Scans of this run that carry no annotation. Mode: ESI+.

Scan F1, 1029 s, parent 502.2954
Mz = [105.0720,175.1142,187.1505,188.1543,201.1454,205.1596,215.1420,216.1455,217.1630,233.1513,234.1655,467.2677,468.2825,469.2974];
rel_int = [9,10,36,9,9,14,59,13,10,100,11,16,15,8];

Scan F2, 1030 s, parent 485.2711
Mz = [147.1123,159.1244,163.1086,175.1111,185.1316,187.1479,188.1516,197.1380,205.1558,215.1431,216.1468,233.1547,234.1535,467.2730];
rel_int = [7,7,13,8,8,100,18,13,36,69,12,29,12,14];

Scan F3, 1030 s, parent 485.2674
Mz = [145.0999,163.1112,175.1113,185.1287,187.1486,188.1517,205.1595,213.1214,215.1440,216.1457,217.1663,233.1528,234.1613,467.2784];
rel_int = [10,7,6,6,100,8,27,9,61,13,6,50,8,12];

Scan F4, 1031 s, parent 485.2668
Mz = [131.0835,163.1127,175.1097,185.1325,187.1472,188.1499,205.1599,215.1431,216.1543,233.1557,234.1677,235.1626,449.2834,467.2692];
rel_int = [8,9,8,16,100,15,30,77,8,51,8,7,8,9];

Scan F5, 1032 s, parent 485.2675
Mz = [145.0978,163.1124,175.1110,185.1313,186.1328,187.1482,188.1566,205.1604,213.1391,215.1430,216.1443,233.1553,234.1551,467.2744];
rel_int = [9,17,7,20,10,100,15,35,7,77,17,67,17,11];

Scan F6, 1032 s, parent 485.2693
Mz = [131.0887,133.0956,145.1009,163.1134,175.1101,185.1371,187.1472,188.1485,205.1578,215.1435,216.1427,233.1548,234.1539,467.2929];
rel_int = [7,6,7,11,10,12,94,29,26,100,11,63,19,13];

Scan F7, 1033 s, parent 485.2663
Mz = [105.0696,163.1084,175.1131,186.1432,187.1474,188.1503,205.1577,215.1411,216.1397,233.1518,234.1566,235.1511,467.2807,468.2888];
rel_int = [9,12,8,11,100,18,46,88,17,67,16,8,12,8];

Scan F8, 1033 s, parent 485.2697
Mz = [93.0697,131.0840,145.0998,163.1085,175.1148,185.1328,187.1499,188.1507,205.1584,215.1426,216.1483,233.1532,234.1534,467.2773];
rel_int = [9,12,10,19,12,15,100,16,26,88,11,75,10,13];

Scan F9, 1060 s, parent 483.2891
Mz = [105.0688,107.0976,145.0975,147.1172,163.1107,175.1140,187.1488,188.1533,205.1602,215.1443,216.1442,233.1557,234.1579,447.2890];
rel_int = [10,6,16,7,6,8,100,10,22,36,8,46,12,6];

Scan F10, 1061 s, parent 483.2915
Mz = [93.0663,131.0855,147.1198,175.1093,187.1489,188.1514,205.1573,206.1647,213.1230,215.1431,233.1553,234.1585,313.2823,483.2985];
rel_int = [8,8,9,12,100,16,27,12,21,44,48,10,12,10];

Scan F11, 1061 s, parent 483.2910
Mz = [95.0827,131.0860,145.1007,163.1082,185.1324,187.1471,188.1505,205.1563,215.1468,216.1501,233.1552,234.1534,313.2680,465.3118];
rel_int = [9,14,17,11,8,100,13,19,44,10,43,8,12,8];

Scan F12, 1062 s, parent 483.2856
Mz = [83.0843,109.0980,145.1045,147.1206,163.1132,175.1124,185.1274,187.1478,188.1474,205.1575,213.1290,215.1448,216.1472,233.1530];
rel_int = [8,8,9,11,8,15,8,100,11,22,8,51,8,48];

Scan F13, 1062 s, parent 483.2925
Mz = [145.1014,149.1329,163.1122,175.1139,187.1492,188.1555,205.1606,215.1451,216.1541,231.1396,233.1526,234.1646,313.2656,483.2945];
rel_int = [15,11,10,14,100,10,27,32,11,7,47,11,8,8];

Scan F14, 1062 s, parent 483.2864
Mz = [95.0847,131.0837,145.1048,163.1083,175.1097,187.1475,188.1552,199.1027,205.1573,215.1398,233.1523,234.1624,313.2779,465.2836];
rel_int = [10,12,8,17,14,100,11,7,35,29,63,9,7,8];

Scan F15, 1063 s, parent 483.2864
Mz = [105.0670,145.1017,163.1112,175.1159,187.1463,188.1496,203.1416,205.1597,213.1180,215.1438,233.1549,234.1548,313.2741,447.2901];
rel_int = [6,7,10,7,100,20,7,19,6,23,37,11,8,6];

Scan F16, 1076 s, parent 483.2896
Mz = [131.0871,145.0988,175.1093,185.1305,187.1482,203.1427,205.1603,213.1259,215.1436,231.1360,233.1535,234.1582,234.1949,465.3058];
rel_int = [17,20,17,25,84,26,50,30,73,21,100,13,13,14];

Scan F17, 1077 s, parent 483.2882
Mz = [107.0867,163.1135,175.1142,185.1333,187.1481,205.1570,213.1232,215.1419,231.1387,233.1562,234.1512,313.2705,447.2926,465.3025];
rel_int = [13,14,28,15,78,44,14,35,17,100,13,12,13,15];

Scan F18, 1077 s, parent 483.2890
Mz = [145.1028,163.1093,175.1106,185.1332,187.1467,188.1497,203.1460,205.1594,215.1428,231.1398,232.1428,233.1532,234.1573,465.3030];
rel_int = [13,21,20,13,96,17,16,26,51,25,10,100,20,16];

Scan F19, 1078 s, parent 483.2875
Mz = [95.0861,131.0878,145.1031,163.1109,175.1121,185.1377,187.1475,188.1534,205.1582,213.1310,215.1423,231.1433,233.1550,234.1600];
rel_int = [11,13,12,22,18,16,95,13,39,14,50,21,100,13];

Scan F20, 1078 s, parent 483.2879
Mz = [131.0864,145.1019,163.1117,175.1124,185.1307,187.1477,188.1526,205.1599,213.1291,215.1425,231.1380,233.1530,447.2891,465.3023];
rel_int = [14,12,23,17,18,81,17,60,14,63,16,100,16,17];

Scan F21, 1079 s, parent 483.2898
Mz = [131.0876,163.1158,187.1480,188.1517,199.1451,203.1397,205.1588,215.1420,217.1543,231.1405,233.1531,234.1560,447.2851,465.2937];
rel_int = [14,13,82,11,13,18,24,39,11,22,100,12,12,13];

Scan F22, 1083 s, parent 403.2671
Mz = [81.0690,107.0846,109.1014,131.0823,135.1152,136.1225,163.1095,187.1487,188.1466,205.1621,215.1430,216.1555,233.1528,234.1516];
rel_int = [12,22,24,9,23,10,19,73,18,24,32,12,100,11];

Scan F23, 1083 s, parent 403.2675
Mz = [93.0713,95.0898,107.0864,109.0994,135.1183,145.1020,163.1125,187.1479,188.1509,205.1575,215.1441,233.1534,234.1593,385.2772];
rel_int = [7,7,9,22,22,7,12,61,11,35,37,100,17,8];

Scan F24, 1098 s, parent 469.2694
Mz = [95.0832,121.0662,131.0896,157.1020,187.1469,199.1038,201.1237,215.1412,219.1354,235.1333,433.2700,451.2845,452.2878,453.2980];
rel_int = [10,8,7,13,21,9,11,12,14,7,13,100,24,9];

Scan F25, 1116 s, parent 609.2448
Mz = [234.1454,411.3311];
rel_int = [100,98];

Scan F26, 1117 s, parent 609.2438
Mz = [402.5762];
rel_int = [100];

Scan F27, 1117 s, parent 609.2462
Mz = [326.2703,591.2345];
rel_int = [85,100];

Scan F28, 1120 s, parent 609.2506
Mz = [187.2014,424.3322,525.2150];
rel_int = [100,96,94];

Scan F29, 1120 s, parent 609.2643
Mz = [591.2772,609.2701];
rel_int = [3,100];

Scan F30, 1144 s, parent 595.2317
Mz = [377.4999,535.2134,535.2823];
rel_int = [56,79,100];

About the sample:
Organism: Eremophila interstans
MS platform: micrOTOF-Q II
Preparation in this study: Leaf material extracted (weight normalised), 50% acetonitrile extract, LC-MS/MS on micrOTOF-Q II, used for feature-based molecular networking.
Phylogenetic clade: h
Setting: eremean
Material: leaf extract
Project: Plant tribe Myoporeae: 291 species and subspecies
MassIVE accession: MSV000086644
